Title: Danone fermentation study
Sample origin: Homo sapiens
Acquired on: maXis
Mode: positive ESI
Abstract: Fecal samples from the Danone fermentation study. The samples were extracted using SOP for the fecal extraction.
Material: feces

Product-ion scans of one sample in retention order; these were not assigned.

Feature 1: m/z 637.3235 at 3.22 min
mz,intensity
269.1350,72
305.1426,134
323.1434,69
343.1624,519
344.1047,61
344.1732,898
345.1731,145
379.2061,60
385.1515,70
425.2102,81
430.1643,62
469.2566,95
510.2318,59
512.2343,115
532.6169,56
591.2660,136
635.2972,125
637.3249,999

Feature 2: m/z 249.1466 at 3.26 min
mz,intensity
95.0870,49
107.0865,33
127.0774,43
152.0597,45
153.0571,52
155.0389,34
158.0552,50
165.0528,34
167.0666,62
169.1043,35
175.1186,43
178.0319,35
191.1004,59
207.0865,31
215.0264,58
231.9560,39
234.0405,51
249.1442,999

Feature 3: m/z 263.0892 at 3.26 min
mz,intensity
79.0190,470
83.0839,412
105.0332,705
116.0696,412
125.0938,485
138.0919,426
171.0746,426
182.0990,911
189.0348,500
195.0970,661
201.0900,456
203.0662,676
213.0940,485
215.0231,867
217.1346,500
231.0537,588
237.0317,441
242.0493,999

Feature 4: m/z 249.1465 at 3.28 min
mz,intensity
81.0691,74
123.0775,98
157.1031,74
158.1015,82
163.0215,106
173.0552,77
180.1190,80
188.0566,98
192.0968,85
197.0067,93
207.1051,98
215.0205,88
217.0730,104
226.0843,90
226.1247,88
230.0746,101
237.1411,96
249.1464,999

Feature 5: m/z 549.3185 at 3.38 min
mz,intensity
87.0432,25
89.0595,104
133.0850,156
166.0911,61
177.1112,102
188.1037,79
210.1180,101
221.1328,32
232.1321,44
233.0778,158
254.1351,30
276.1570,52
337.1045,999
338.1064,239
339.1127,38
451.1640,28
527.0127,24
546.2827,28

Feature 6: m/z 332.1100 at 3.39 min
mz,intensity
105.0325,84
111.0839,25
149.0597,999
150.0639,156
151.0688,31
165.0508,43
209.1261,24
243.0630,20
315.1255,58
332.1072,162

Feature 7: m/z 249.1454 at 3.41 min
mz,intensity
105.0184,36
113.0611,38
119.0880,57
124.1142,41
125.0552,35
127.1128,41
131.0831,36
135.1195,78
138.1375,52
157.1048,39
172.1096,39
181.0661,43
221.1232,38
229.0706,34
231.1540,55
232.1353,45
233.1174,34
249.1455,999

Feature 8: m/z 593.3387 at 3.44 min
mz,intensity
89.0606,151
133.0857,163
166.0873,99
177.1124,221
180.1036,58
188.1028,96
199.1280,62
210.1176,79
254.1449,70
285.1602,60
343.1709,68
344.1715,100
345.1779,293
346.1857,93
468.2498,352
469.2494,80
470.2646,145
593.3340,999

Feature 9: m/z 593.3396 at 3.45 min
mz,intensity
89.0589,133
133.0502,81
133.0865,215
166.0886,80
177.1120,156
180.0993,66
221.1409,62
232.1348,94
283.1687,157
307.1692,243
343.1654,174
344.1709,227
345.1809,189
349.1766,115
468.2451,201
470.2661,156
591.3204,103
593.3333,999

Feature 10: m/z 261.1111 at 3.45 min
mz,intensity
83.0864,88
132.0603,170
137.0255,88
145.0693,135
149.0602,306
158.0987,88
171.0807,97
180.0677,103
189.0860,82
217.0824,97
223.0476,88
232.1295,91
241.1817,94
242.2096,115
243.0728,103
256.0427,88
259.1286,85
261.1097,999

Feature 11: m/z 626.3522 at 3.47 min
mz,intensity
89.0623,76
133.0843,86
144.0797,63
180.1021,67
210.1219,55
285.1603,80
301.1569,62
343.1698,81
344.1748,187
468.2498,403
469.2549,98
593.3320,310
594.3359,114
615.3610,78
615.8589,55
623.8735,210
624.3704,190
626.3517,999

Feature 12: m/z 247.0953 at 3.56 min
mz,intensity
80.0428,66
81.0673,102
105.0323,78
109.1040,42
119.0501,54
121.0657,56
124.0890,42
162.0862,42
175.1512,127
186.0874,74
187.1349,52
194.0908,38
205.0865,70
215.0267,46
223.1387,40
236.0394,60
245.1169,42
247.0929,999

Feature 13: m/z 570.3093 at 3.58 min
mz,intensity
121.0660,113
133.0825,85
161.1320,126
165.0934,130
172.1430,77
247.0913,77
255.2077,82
353.1771,203
365.1337,121
376.3047,92
412.3171,276
430.3334,87
454.3332,100
510.2847,238
567.3007,116
568.1831,84
568.3467,166
570.3127,999

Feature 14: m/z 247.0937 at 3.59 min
mz,intensity
109.1040,51
149.0581,65
169.1207,61
185.0842,97
191.0578,65
191.1391,49
193.0545,53
194.0250,67
201.1582,65
203.0749,63
205.0901,55
217.1376,61
221.1021,71
229.0780,100
229.1441,49
232.8208,51
239.0184,55
247.0929,999

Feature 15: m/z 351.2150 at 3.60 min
mz,intensity
117.0021,15
121.1023,14
178.0984,21
196.1095,22
229.0759,28
240.2413,15
256.0605,15
259.2030,20
264.2674,19
272.0985,16
287.1432,17
287.1989,27
305.1697,16
315.1917,18
333.1924,15
349.1617,317
349.1989,73
351.2140,999

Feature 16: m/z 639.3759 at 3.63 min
mz,intensity
87.0446,63
180.1053,93
231.1138,63
245.1239,60
285.1577,139
289.1544,71
301.1536,151
329.1495,149
339.1138,76
343.1644,293
344.1732,595
345.1747,151
468.2487,999
469.2537,374
593.3302,876
594.3365,497
595.3371,77
639.3784,806

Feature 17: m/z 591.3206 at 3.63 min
mz,intensity
233.0779,103
299.1373,285
299.1769,826
300.1786,280
301.1824,145
337.1094,181
345.1841,320
365.1403,205
384.0914,117
423.2474,139
439.2997,94
466.2354,304
467.2420,103
470.2680,392
588.2308,94
589.2896,117
589.3329,113
591.3168,999

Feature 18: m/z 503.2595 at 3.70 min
mz,intensity
151.0759,70
151.1195,74
165.0560,70
175.1506,72
193.0595,76
234.0909,83
249.1479,101
263.0608,85
302.1334,74
317.1647,68
340.1521,85
353.0912,74
466.3218,95
491.7752,70
500.2139,87
500.2788,126
501.2536,229
503.2625,999

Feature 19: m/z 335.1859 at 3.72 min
mz,intensity
85.0996,48
89.0635,46
103.0399,45
149.0607,52
150.0633,103
183.0395,45
194.0807,55
195.1022,45
205.1815,54
215.0225,49
267.0632,103
276.1908,46
315.2860,55
331.2347,61
333.0965,96
333.1514,79
333.1717,112
335.1812,999

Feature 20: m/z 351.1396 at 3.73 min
mz,intensity
94.9498,153
123.0659,149
135.1262,153
165.1286,172
174.1300,215
181.1222,176
189.1037,149
224.1292,262
228.1416,153
236.0628,157
288.2024,157
296.2537,180
310.3293,141
331.2146,196
333.1800,145
341.7638,145
349.1982,999
351.1422,897

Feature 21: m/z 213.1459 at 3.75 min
mz,intensity
84.9612,75
99.0455,170
102.0606,75
105.0347,339
109.0960,71
126.0978,87
130.0638,73
135.1213,108
136.1204,179
149.0520,175
150.0628,615
153.0992,77
162.0067,87
163.1050,69
176.9815,71
180.0886,77
200.0913,79
213.1443,999

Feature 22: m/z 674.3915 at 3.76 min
mz,intensity
163.0769,84
164.0745,67
178.9987,58
238.0956,49
257.1303,103
327.1897,49
337.1042,158
343.1681,58
347.0210,58
351.2146,49
365.1384,215
383.2019,52
424.2183,251
549.3060,185
550.3092,123
671.3080,49
672.3420,112
674.3906,999

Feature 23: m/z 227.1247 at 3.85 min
mz,intensity
105.0335,320
109.1118,82
110.0624,84
118.9189,75
121.0635,61
123.0826,102
123.1119,122
149.0627,165
149.1346,102
165.1597,75
167.0881,63
186.9706,84
208.0647,86
209.0553,61
210.1197,79
212.1029,82
215.0245,77
227.1252,999

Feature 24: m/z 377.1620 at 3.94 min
mz,intensity
105.0326,22
160.9921,25
179.0005,57
197.0120,74
197.0838,41
215.0230,114
258.1018,999
259.1031,44
295.0854,49
313.0969,26

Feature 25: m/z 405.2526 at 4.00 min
mz,intensity
107.0845,173
119.0834,154
125.0969,265
179.1062,136
185.1500,157
189.1140,142
217.1422,222
231.1590,136
245.1386,413
323.2390,382
328.8408,142
351.2319,222
369.2451,259
387.2044,247
387.2443,999
388.2420,268
403.1943,139
405.2532,166

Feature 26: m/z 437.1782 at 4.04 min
mz,intensity
91.0531,72
117.0716,69
131.0851,58
156.0881,49
199.1232,59
218.1130,66
232.1296,47
244.1199,42
257.1208,80
261.1027,50
315.2080,877
317.1362,45
377.1547,128
387.2041,50
405.2087,58
435.2380,206
435.2728,305
437.1817,999

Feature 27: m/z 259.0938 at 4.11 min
mz,intensity
215.0221,8
259.0940,999

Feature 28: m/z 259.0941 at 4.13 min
mz,intensity
258.1037,6
259.0942,999

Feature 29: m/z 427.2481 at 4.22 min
mz,intensity
197.1216,100
211.1078,95
221.1445,110
223.1477,95
227.0666,98
227.1535,93
274.1032,95
282.2811,98
316.1327,95
317.1615,100
333.1336,93
353.2495,110
390.2745,108
407.2849,93
408.8411,93
425.2144,957
425.3010,100
427.2439,999

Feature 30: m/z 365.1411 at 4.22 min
mz,intensity
97.1007,26
119.0867,37
125.0956,32
132.1058,25
153.0898,28
172.1177,27
173.1193,25
173.1325,32
191.1654,40
231.8912,24
243.0556,24
287.1223,30
333.6548,32
340.0398,33
349.2456,26
356.1847,25
363.2153,64
365.1364,999

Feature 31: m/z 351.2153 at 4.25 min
mz,intensity
103.0547,23
112.0746,38
133.1115,26
141.1234,30
143.0854,27
165.1238,26
168.9062,33
177.0702,26
197.0228,33
239.1006,29
244.2162,25
284.0914,29
311.0327,32
328.0382,23
331.2104,26
349.1666,35
349.1934,40
351.2133,999

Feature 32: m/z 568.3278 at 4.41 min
mz,intensity
155.0800,36
175.0786,51
205.0699,75
251.1193,38
252.1209,39
254.1431,38
261.1141,51
263.1727,32
317.1864,44
332.1098,49
337.1095,123
338.1036,39
340.1323,36
495.2968,46
518.2813,41
565.3668,137
566.3726,49
568.3271,999

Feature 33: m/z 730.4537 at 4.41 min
mz,intensity
235.2637,64
256.1501,66
267.1535,53
270.1278,56
313.1411,85
313.1917,183
343.1738,79
439.2732,69
479.2762,117
480.2810,189
481.2861,64
497.3127,57
587.3306,60
605.3620,342
606.3683,174
642.2888,60
728.4243,60
730.4537,999

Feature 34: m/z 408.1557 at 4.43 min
mz,intensity
190.0533,74
206.0831,156
215.1781,88
233.0735,84
236.0876,68
243.0587,402
252.0856,70
263.0814,999
264.0867,365
281.0941,133
302.1144,74
309.0280,88
309.0851,258
388.2081,82
389.2608,78
392.3052,88
406.2727,137
408.1576,905

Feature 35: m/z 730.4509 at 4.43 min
mz,intensity
143.0742,92
155.0882,96
168.0778,76
245.1378,98
325.1302,78
343.1626,90
405.2265,86
414.1828,84
427.1371,88
439.2948,86
551.5127,86
605.3570,126
606.3842,82
607.3790,100
627.4249,80
669.8345,78
727.4800,80
730.4551,999

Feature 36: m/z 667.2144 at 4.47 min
mz,intensity
83.0486,34
335.1995,40
337.1071,450
338.1058,149
346.0519,28
353.0390,34
353.0997,999
353.2409,41
354.0667,31
354.1047,269
355.1037,37
411.3005,32
431.1414,31
445.0815,28
462.1918,27
541.8258,28
556.2158,28
664.4020,32

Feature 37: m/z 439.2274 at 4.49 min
mz,intensity
152.1203,131
179.0678,105
190.1248,131
193.1010,150
207.1336,105
211.0867,109
215.1836,109
233.0777,118
251.1446,118
349.6555,166
364.0647,115
422.3031,118
436.2822,115
437.1638,345
437.2030,160
437.2554,217
437.2899,220
439.2332,999

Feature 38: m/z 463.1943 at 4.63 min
mz,intensity
119.0871,13
133.0335,13
159.0796,16
204.1083,12
235.0223,16
251.1061,17
265.1845,18
340.9397,12
341.2014,17
347.1110,119
348.1189,16
349.1145,13
381.4051,12
412.2805,12
461.1366,14
461.2164,17
461.2452,23
463.1942,999

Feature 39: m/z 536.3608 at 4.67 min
mz,intensity
109.0931,89
135.0826,89
157.1012,75
261.1085,94
289.1544,78
311.1438,99
315.2387,85
337.1084,131
338.1136,108
343.1335,76
374.3035,332
375.3308,82
459.2206,90
533.2997,172
533.3852,80
534.1848,82
534.3146,94
536.3620,999

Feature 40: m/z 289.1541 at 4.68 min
mz,intensity
112.0805,82
113.0587,95
145.0430,76
197.0065,82
217.0959,98
219.0493,131
233.0899,165
235.0456,79
253.1578,76
254.1560,104
273.1873,110
276.1204,76
277.1248,82
279.1385,98
283.0688,76
285.0294,82
287.2042,107
289.1514,999

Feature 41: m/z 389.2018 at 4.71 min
mz,intensity
149.0570,80
154.0023,92
163.0091,232
182.0325,69
191.0376,102
210.0669,300
219.0616,170
237.0620,104
238.0974,414
239.0959,72
247.1014,77
265.0553,114
266.1290,999
307.0032,78
345.0520,179
353.2446,73
371.2538,81
373.2838,95

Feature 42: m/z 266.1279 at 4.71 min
mz,intensity
89.0223,173
117.0038,145
117.0160,160
126.9716,192
135.0285,128
140.0102,145
154.0034,279
163.0072,459
163.0736,163
173.0835,123
182.0327,775
190.9862,150
191.0392,590
210.0679,999
219.0555,469
237.0613,405
238.1004,237
254.1454,173

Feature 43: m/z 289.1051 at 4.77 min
mz,intensity
81.0614,84
127.1131,46
132.0855,64
133.0923,64
139.0061,53
168.0520,64
174.0781,57
177.0907,57
211.0648,53
212.1410,62
227.1405,49
230.0560,73
245.2115,60
247.1456,49
252.1076,75
254.1911,62
270.1622,95
289.1052,999

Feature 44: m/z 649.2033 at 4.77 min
mz,intensity
129.0560,26
261.1137,43
319.1880,25
335.0892,470
335.1839,23
336.0938,59
337.1057,999
337.2339,38
338.1066,264
369.2844,22
409.2286,22
467.2317,54
629.3524,31
647.3892,21

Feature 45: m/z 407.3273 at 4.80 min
mz,intensity
114.0958,417
125.0490,430
137.1002,607
181.0964,696
240.9484,443
259.1624,582
259.2036,544
269.0558,544
275.1909,493
294.2159,696
340.0641,430
348.2902,455
360.7605,443
391.2917,632
400.1616,430
405.2317,974
405.2602,936
407.3252,999

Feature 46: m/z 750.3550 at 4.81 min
mz,intensity
157.0998,351
167.0873,278
169.1006,783
195.1165,870
211.1505,524
253.1602,845
254.1580,339
313.1784,925
437.2172,308
456.2993,339
515.2319,364
553.2577,308
553.2902,364
613.2855,999
614.2922,524
635.2625,333
695.2914,617
750.3621,715

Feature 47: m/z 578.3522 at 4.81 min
mz,intensity
125.0951,117
261.1089,512
262.1105,89
337.1055,999
338.1089,249
339.0991,65
351.2568,73
365.1325,201
366.1369,92
373.2197,52
387.2510,55
399.2339,56
401.2054,61
501.2522,57
525.3178,97
539.3281,62
543.3304,190
575.3174,71

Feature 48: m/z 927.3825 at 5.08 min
mz,intensity
245.9419,46
247.9312,71
305.1957,53
567.2548,83
627.2954,42
678.9891,102
687.2990,54
747.3170,61
791.0027,120
807.3517,65
808.3420,51
867.3622,249
868.3635,90
869.3656,53
922.0077,61
923.0146,999
924.0158,348
927.3887,989

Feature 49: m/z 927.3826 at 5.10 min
mz,intensity
157.1007,26
181.1012,26
247.9334,25
305.1903,28
365.2057,32
627.2774,37
678.9810,32
687.2995,40
747.3177,34
790.9836,40
807.3386,43
808.3500,41
867.3636,134
868.3610,53
923.0129,599
924.0218,141
925.0112,34
927.3855,999

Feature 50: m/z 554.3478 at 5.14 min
mz,intensity
125.0936,44
149.0928,29
153.1455,29
163.0777,42
196.7895,28
202.0907,24
203.1783,42
209.1357,25
252.1192,29
290.1393,36
329.0861,26
341.1890,26
348.2253,26
506.9893,31
537.3380,33
538.3422,26
552.3497,24
554.3495,999

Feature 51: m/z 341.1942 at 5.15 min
mz,intensity
83.0498,25
111.0823,26
131.0894,26
161.0521,28
163.0519,25
163.0754,394
164.0810,59
189.0845,26
269.1347,43
285.0643,26
285.1380,56
299.1687,28
304.2471,23
305.1706,24
307.2230,25
339.2295,31
339.2513,29
341.1945,999

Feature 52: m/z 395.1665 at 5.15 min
mz,intensity
133.1004,122
151.0691,135
169.0985,101
213.0600,90
222.9908,87
237.0806,95
262.2281,82
265.2384,87
281.1863,98
303.1121,87
335.1468,151
362.2770,82
367.1784,119
375.1357,98
386.6987,93
393.2542,125
393.3166,90
395.1705,999

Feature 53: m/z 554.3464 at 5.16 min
mz,intensity
125.0938,75
187.0499,113
213.1095,81
233.0812,94
242.2847,86
262.1055,77
278.1426,107
289.1446,113
354.2565,79
365.2311,81
479.2456,94
503.3401,104
533.3233,81
537.2800,81
551.3286,113
551.3776,146
552.3586,92
554.3483,999

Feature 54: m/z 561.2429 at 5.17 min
mz,intensity
170.0991,60
187.0538,141
266.0605,62
299.2616,89
303.1559,60
313.2147,68
335.2230,81
381.1825,121
403.6859,70
441.1989,84
494.3277,65
501.2206,175
502.2273,86
543.3275,71
543.3889,75
558.3080,64
559.3271,103
561.2422,999

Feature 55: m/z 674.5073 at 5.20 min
mz,intensity
117.0913,381
119.0840,195
153.0745,170
187.1452,216
335.1892,182
335.2160,182
337.0995,493
339.2602,187
363.1205,303
365.1378,850
621.3194,178
623.3610,174
637.3732,182
640.3357,191
657.4676,278
671.4283,195
672.4473,182
674.5097,999

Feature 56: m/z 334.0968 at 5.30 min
mz,intensity
105.0335,111
149.0597,999
150.0630,135
197.0127,27
215.0218,37
334.0974,212

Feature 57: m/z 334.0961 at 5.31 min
mz,intensity
105.0340,113
149.0598,999
150.0627,128
197.0121,28
215.0235,36
334.0974,247

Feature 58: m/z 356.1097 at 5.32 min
mz,intensity
105.0340,165
135.1153,33
149.0600,999
150.0609,37
197.0124,42
215.0224,30
217.0685,39
267.0521,22
280.2109,22
311.0788,48
337.2470,28
356.1095,328

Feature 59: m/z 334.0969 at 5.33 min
mz,intensity
105.0335,88
149.0597,999
150.0630,130
197.0123,24
215.0227,27
334.0973,281

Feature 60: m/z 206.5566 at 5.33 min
mz,intensity
105.0341,999
106.0365,147
116.9995,49
117.0357,57
124.0875,43
148.0906,54
150.9827,53
160.9883,113
165.1135,263
166.0979,77
179.0037,308
186.0466,54
191.1308,43
195.0515,188
195.1781,51
196.1216,56
197.0068,343
204.0536,209

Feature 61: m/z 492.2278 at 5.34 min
mz,intensity
105.0339,93
149.0599,209
160.9918,30
179.0011,42
197.0127,63
215.0225,72
285.0651,22
334.0968,999
335.1003,113
371.0813,44
389.0897,27
475.1074,103
476.1067,22

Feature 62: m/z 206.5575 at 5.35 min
mz,intensity
77.0418,79
81.0365,43
95.0491,46
105.0336,999
106.0370,76
146.9487,38
148.0894,71
150.9852,75
161.9956,38
165.0484,34
165.1149,133
166.0918,55
179.0004,207
180.0183,39
195.0562,143
197.0113,354
198.0101,74
204.0533,133

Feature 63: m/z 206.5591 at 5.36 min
mz,intensity
77.0393,40
99.0454,32
105.0336,999
106.0366,82
119.0021,49
148.0870,90
148.1212,34
149.0972,32
164.0143,47
165.1145,128
168.9926,34
176.0893,37
176.9338,46
179.0002,168
195.0497,128
197.0115,392
197.8868,32
204.0519,57

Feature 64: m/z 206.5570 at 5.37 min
mz,intensity
83.0586,44
105.0330,999
106.0330,57
122.0639,35
124.0853,35
148.0618,30
148.0852,42
150.0767,51
150.9840,31
160.9908,60
165.1141,213
166.0982,80
177.1337,35
179.0013,85
194.9778,27
195.0475,188
197.0126,167
204.0539,138

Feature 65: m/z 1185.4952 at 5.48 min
mz,intensity
159.1196,22
195.1216,24
383.2336,28
503.2884,28
563.3026,29
705.3230,24
765.3489,31
885.3925,36
945.4117,56
1005.4362,82
1006.4451,26
1065.4413,80
1066.4650,49
1067.4622,24
1125.4797,135
1126.4698,90
1127.4736,27
1185.4980,999

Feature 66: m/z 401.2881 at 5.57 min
mz,intensity
105.0340,12
147.0460,11
163.0753,24
167.1866,9
207.1062,12
217.0332,10
228.0596,10
228.9745,10
250.1462,10
251.1085,11
259.1476,11
263.1252,10
335.2502,10
365.2740,14
374.3010,11
379.1092,18
399.3328,14
401.2878,999

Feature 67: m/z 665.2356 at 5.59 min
mz,intensity
335.1218,29
337.1043,770
338.1078,148
351.1208,999
352.1238,253
353.1271,29

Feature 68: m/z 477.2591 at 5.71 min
mz,intensity
78.0290,35
95.0846,32
143.0845,37
165.0904,43
176.9926,116
195.0038,56
251.0289,90
295.2336,52
313.2765,36
375.2897,41
384.2973,36
385.2069,39
433.2434,41
453.7747,35
459.3084,63
475.2181,34
475.2826,47
477.2616,999

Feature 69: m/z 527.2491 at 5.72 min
mz,intensity
89.0593,100
124.0749,98
131.0685,88
133.0873,146
149.0646,94
165.1257,115
207.0958,109
223.1292,134
449.2079,102
467.2310,205
511.3881,142
512.3895,105
524.3330,94
525.2180,88
525.2488,90
525.2900,90
525.3522,92
527.2447,999

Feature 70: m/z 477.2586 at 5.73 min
mz,intensity
163.0725,45
176.9627,38
176.9920,149
228.9784,37
240.9769,33
251.0300,112
335.2173,44
385.2039,38
401.2170,40
405.1706,55
406.1563,42
415.3663,48
423.1764,35
432.3477,32
461.3202,44
475.3072,76
475.3663,33
477.2617,999

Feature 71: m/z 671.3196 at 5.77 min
mz,intensity
149.0613,143
163.0764,96
177.1107,49
331.1572,60
331.1940,55
333.1973,54
337.0484,50
337.1031,999
337.1996,125
337.2341,124
338.1084,142
338.2339,60
343.1608,50
347.1506,48
357.2000,85
358.1952,51
366.1392,51
528.7359,43

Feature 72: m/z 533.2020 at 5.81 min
mz,intensity
105.0335,137
163.0750,134
197.0123,40
215.0224,40
362.1284,999
363.1322,117
364.1252,26
503.1383,203
504.1402,61
521.1481,23

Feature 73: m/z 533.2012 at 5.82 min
mz,intensity
105.0330,131
163.0746,184
197.0152,21
215.0235,45
362.1279,999
363.1319,133
364.1231,20
503.1383,203
504.1431,39
531.3665,40

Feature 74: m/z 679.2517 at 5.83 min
mz,intensity
337.1051,999
338.1082,195
339.1090,25
365.1357,571
366.1399,132
676.4004,46
676.9095,35
